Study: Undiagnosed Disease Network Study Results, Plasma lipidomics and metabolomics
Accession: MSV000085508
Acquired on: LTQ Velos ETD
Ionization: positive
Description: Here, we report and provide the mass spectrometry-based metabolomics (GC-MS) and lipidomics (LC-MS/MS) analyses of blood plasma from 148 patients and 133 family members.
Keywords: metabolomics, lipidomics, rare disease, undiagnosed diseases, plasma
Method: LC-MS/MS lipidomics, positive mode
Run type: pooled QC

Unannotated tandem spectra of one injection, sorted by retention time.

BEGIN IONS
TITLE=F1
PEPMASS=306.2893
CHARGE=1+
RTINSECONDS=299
113.0068 8
125.1101 100
129.1111 8
140.0515 13
207.2643 58
208.1934 10
212.8290 5
221.0348 12
226.2630 6
236.1733 10
247.1598 10
247.9674 12
249.1813 23
270.2745 13
271.2178 7
274.1845 19
283.3474 14
288.1288 29
END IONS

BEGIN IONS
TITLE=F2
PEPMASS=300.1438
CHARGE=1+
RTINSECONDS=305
123.1095 3
128.1593 5
150.9466 3
158.1972 4
164.9794 5
170.1402 15
171.0775 4
185.2177 7
199.0934 4
200.1613 15
240.2455 6
244.1707 100
256.0919 5
258.9644 3
263.9555 18
270.1648 8
282.3514 40
283.1133 59
END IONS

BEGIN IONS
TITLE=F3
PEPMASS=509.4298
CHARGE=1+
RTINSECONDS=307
123.0706 2
154.0327 30
339.2192 3
356.1803 100
478.3742 28
491.2313 8
END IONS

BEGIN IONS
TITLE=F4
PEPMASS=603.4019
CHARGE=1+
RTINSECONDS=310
95.0861 5
98.9835 7
133.1007 5
147.1178 6
155.0102 63
175.1477 10
185.1333 5
189.1637 19
203.1790 23
245.2255 7
259.2412 13
269.2263 60
287.2365 100
317.0602 12
361.2728 30
423.1870 5
441.2406 19
508.2963 5
END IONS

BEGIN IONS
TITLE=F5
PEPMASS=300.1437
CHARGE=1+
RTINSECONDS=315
95.0522 11
103.0849 11
107.9647 19
137.0969 11
168.0281 9
177.1167 30
197.0990 10
212.1060 9
226.1162 42
228.7935 10
235.2887 10
246.3017 48
258.2486 12
261.9897 7
272.2008 14
282.1209 97
283.2080 100
290.7587 10
END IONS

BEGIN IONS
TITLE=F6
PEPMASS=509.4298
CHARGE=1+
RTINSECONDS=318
123.1515 3
154.0686 30
356.2945 100
453.2742 5
478.3562 29
491.3459 6
END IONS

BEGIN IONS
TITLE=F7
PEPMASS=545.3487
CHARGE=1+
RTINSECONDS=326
339.2021 3
410.4966 2
427.3336 3
428.9087 6
463.1738 2
485.0505 7
486.9453 10
509.3446 100
526.4910 6
527.2993 21
545.3525 12
END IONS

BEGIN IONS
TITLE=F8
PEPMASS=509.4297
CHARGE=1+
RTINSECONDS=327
123.0055 3
154.0206 30
339.1566 5
356.2108 100
453.1241 7
454.1068 2
478.2981 32
491.3342 5
END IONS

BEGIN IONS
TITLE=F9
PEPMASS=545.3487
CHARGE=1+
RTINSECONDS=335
184.2059 6
433.3310 5
460.1979 2
461.0252 3
463.0736 2
474.2120 2
485.2127 8
487.1678 6
509.4895 100
526.4882 11
527.3483 27
END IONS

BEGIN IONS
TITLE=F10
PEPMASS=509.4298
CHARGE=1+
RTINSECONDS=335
123.0984 3
154.0999 28
356.2912 100
357.3492 2
453.2784 9
454.3805 2
478.3789 28
491.4627 5
END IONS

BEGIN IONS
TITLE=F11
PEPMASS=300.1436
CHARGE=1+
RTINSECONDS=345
135.0474 31
142.0901 14
159.0132 23
170.1473 27
186.0236 20
207.2639 11
225.0390 20
240.0849 67
241.1087 38
242.1582 8
244.1864 9
250.3090 13
256.1047 19
259.0367 12
272.2138 9
273.2640 12
282.3327 79
283.1968 100
END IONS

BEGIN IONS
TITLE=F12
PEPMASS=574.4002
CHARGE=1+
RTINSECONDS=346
114.9177 13
133.0857 48
259.9216 13
261.3179 15
319.2219 14
334.8219 12
375.1727 100
377.1965 26
378.1987 19
395.1993 14
414.8880 15
420.3672 24
431.2336 85
455.1796 15
488.9369 14
530.6599 14
534.3787 13
545.3739 12
END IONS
